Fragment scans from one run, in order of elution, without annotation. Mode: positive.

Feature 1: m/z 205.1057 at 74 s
<pre>
91.059	6
115.061	34
116.066	5
117.064	29
118.071	100
119.075	7
130.071	19
132.086	12
142.070	33
143.078	64
144.084	30
146.065	42
159.097	11
170.065	19
</pre>

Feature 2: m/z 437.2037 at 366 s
<pre>
297.245	100
298.245	20
303.121	32
</pre>

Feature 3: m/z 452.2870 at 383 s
<pre>
219.215	6
237.222	5
280.266	12
311.261	100
312.265	21
</pre>

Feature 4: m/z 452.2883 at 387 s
<pre>
237.222	5
280.266	25
281.269	4
311.262	100
312.266	26
313.268	4
</pre>

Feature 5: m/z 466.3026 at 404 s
<pre>
251.238	2
294.283	20
325.277	100
326.279	33
327.280	5
</pre>

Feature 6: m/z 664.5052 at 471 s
<pre>
123.124	5
268.266	18
299.260	13
521.457	7
523.473	100
524.475	32
525.478	7
</pre>

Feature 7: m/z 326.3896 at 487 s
<pre>
184.207	12
186.226	100
187.230	14
</pre>

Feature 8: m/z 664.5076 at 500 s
<pre>
95.088	6
123.124	5
207.216	5
225.225	6
268.269	15
269.274	6
299.259	14
521.454	14
522.456	5
523.470	100
524.471	46
525.479	9
</pre>

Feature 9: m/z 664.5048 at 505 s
<pre>
95.088	6
109.107	4
123.123	3
225.222	3
268.267	16
285.243	4
299.263	13
300.266	5
521.455	12
522.461	7
523.472	100
524.476	36
525.478	8
</pre>

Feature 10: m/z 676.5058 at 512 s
<pre>
109.106	9
219.215	7
237.229	7
268.269	10
280.264	6
299.263	45
300.265	15
311.259	5
535.472	100
536.476	34
537.484	23
</pre>

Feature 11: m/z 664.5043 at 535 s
<pre>
109.105	3
123.122	2
137.140	3
207.216	3
225.227	3
268.267	18
269.272	3
285.247	4
299.261	15
521.456	11
522.462	4
523.472	100
524.476	38
525.478	5
</pre>

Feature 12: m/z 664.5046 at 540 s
<pre>
95.090	4
109.106	5
123.125	2
151.156	3
225.224	5
268.265	17
285.245	5
299.261	13
300.263	5
521.455	16
522.460	5
523.472	100
524.475	37
525.479	5
</pre>

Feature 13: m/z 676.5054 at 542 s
<pre>
109.107	5
135.121	5
219.215	9
237.225	8
268.269	11
280.270	6
299.262	53
300.266	6
311.262	7
353.271	8
523.479	5
535.470	100
536.478	31
537.483	15
</pre>

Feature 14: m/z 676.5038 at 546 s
<pre>
123.120	5
219.215	9
237.222	10
268.269	11
269.268	4
280.263	6
299.258	52
300.266	10
311.260	6
523.471	5
535.468	100
536.472	30
537.482	14
538.486	5
</pre>

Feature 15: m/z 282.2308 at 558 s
<pre>
134.101	100
210.130	30
211.139	34
</pre>

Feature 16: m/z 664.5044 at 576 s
<pre>
95.090	4
109.104	3
207.217	2
225.226	4
268.268	14
269.270	2
285.246	4
299.261	14
300.263	4
521.459	8
522.457	5
523.473	100
524.475	38
525.477	5
</pre>

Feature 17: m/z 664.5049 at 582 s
<pre>
95.089	2
109.106	3
123.124	3
151.152	2
207.216	4
225.222	3
268.268	15
285.247	4
299.261	16
521.460	10
522.461	5
523.475	100
524.477	40
525.479	6
</pre>

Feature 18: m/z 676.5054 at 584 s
<pre>
121.106	7
135.121	7
137.135	6
219.217	8
268.268	16
280.267	5
299.262	58
300.268	9
311.263	5
523.472	7
535.473	100
536.477	37
537.486	27
538.492	6
</pre>

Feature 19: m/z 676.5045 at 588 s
<pre>
95.089	6
109.106	7
123.125	5
219.214	11
237.221	7
268.267	11
280.267	9
299.261	42
300.264	10
523.475	5
535.471	100
536.475	36
537.485	34
538.487	7
</pre>

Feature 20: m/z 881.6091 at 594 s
<pre>
126.061	19
151.091	21
168.070	100
184.041	31
193.103	35
206.026	16
248.036	50
249.067	49
266.048	37
273.068	17
284.056	64
291.077	92
309.088	56
327.099	30
</pre>

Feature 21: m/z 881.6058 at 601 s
<pre>
126.060	23
166.031	20
168.070	100
184.042	29
193.101	42
206.025	28
248.035	60
249.067	44
266.046	50
273.067	29
284.056	56
291.077	88
309.086	40
327.097	44
</pre>

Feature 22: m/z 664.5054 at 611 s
<pre>
95.090	3
109.106	4
207.217	3
225.223	3
268.266	13
269.273	3
285.247	3
299.259	12
300.267	2
521.454	6
522.455	3
523.472	100
524.475	40
525.479	7
</pre>

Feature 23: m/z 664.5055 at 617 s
<pre>
95.090	2
109.107	3
207.217	3
225.224	3
268.266	14
285.249	2
299.261	11
300.268	2
521.457	5
522.458	2
523.472	100
524.474	35
525.478	6
</pre>

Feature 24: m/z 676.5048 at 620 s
<pre>
121.104	5
123.122	6
207.214	5
237.226	13
268.266	14
280.270	11
299.261	47
300.262	5
353.272	6
533.456	15
535.471	100
536.475	40
537.484	69
538.491	17
</pre>

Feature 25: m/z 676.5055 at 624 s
<pre>
121.107	6
219.214	12
237.226	9
268.265	11
280.265	7
299.261	52
300.267	13
311.262	7
533.459	16
534.469	6
535.471	100
536.476	40
537.486	76
538.491	14
</pre>

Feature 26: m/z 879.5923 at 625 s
<pre>
168.070	100
184.041	31
193.102	38
206.027	24
248.035	52
249.066	57
266.046	47
273.067	25
284.057	61
291.077	94
309.088	43
327.100	33
473.316	27
495.298	29
</pre>

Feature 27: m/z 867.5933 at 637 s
<pre>
151.091	17
168.070	100
169.073	15
184.042	28
193.101	40
206.027	25
248.035	38
249.066	35
266.048	40
273.069	21
284.056	51
291.078	72
309.087	45
327.099	38
</pre>

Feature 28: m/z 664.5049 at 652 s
<pre>
95.092	3
109.107	5
123.123	4
207.214	4
225.225	3
268.268	13
269.271	2
285.246	4
299.262	12
521.455	10
522.457	6
523.472	100
524.474	38
525.477	4
</pre>

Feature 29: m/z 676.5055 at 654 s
<pre>
109.109	7
123.121	5
219.214	5
237.225	10
268.268	14
280.269	7
299.261	40
300.266	10
311.259	7
533.458	6
535.471	100
536.474	34
537.486	55
538.487	17
</pre>

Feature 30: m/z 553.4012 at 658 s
<pre>
551.376	100
</pre>

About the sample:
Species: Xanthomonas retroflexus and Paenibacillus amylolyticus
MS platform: microTOF LC
Study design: Two co-isolated soil bacteria, Xanthomonas retroflexus and Paenibacillus amylolyticus, were spotted on agar alone or side by side. Agar plugs across the colonies and the interaction zone were extracted and analysed by LC-MS/MS metabolomics at 24 and 48 hours to see how the interaction changes the local chemistry.
Extract: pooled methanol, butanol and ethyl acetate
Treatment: co-culture interaction zone
Medium: 50% tryptic soy agar
Time: 48 h
Title: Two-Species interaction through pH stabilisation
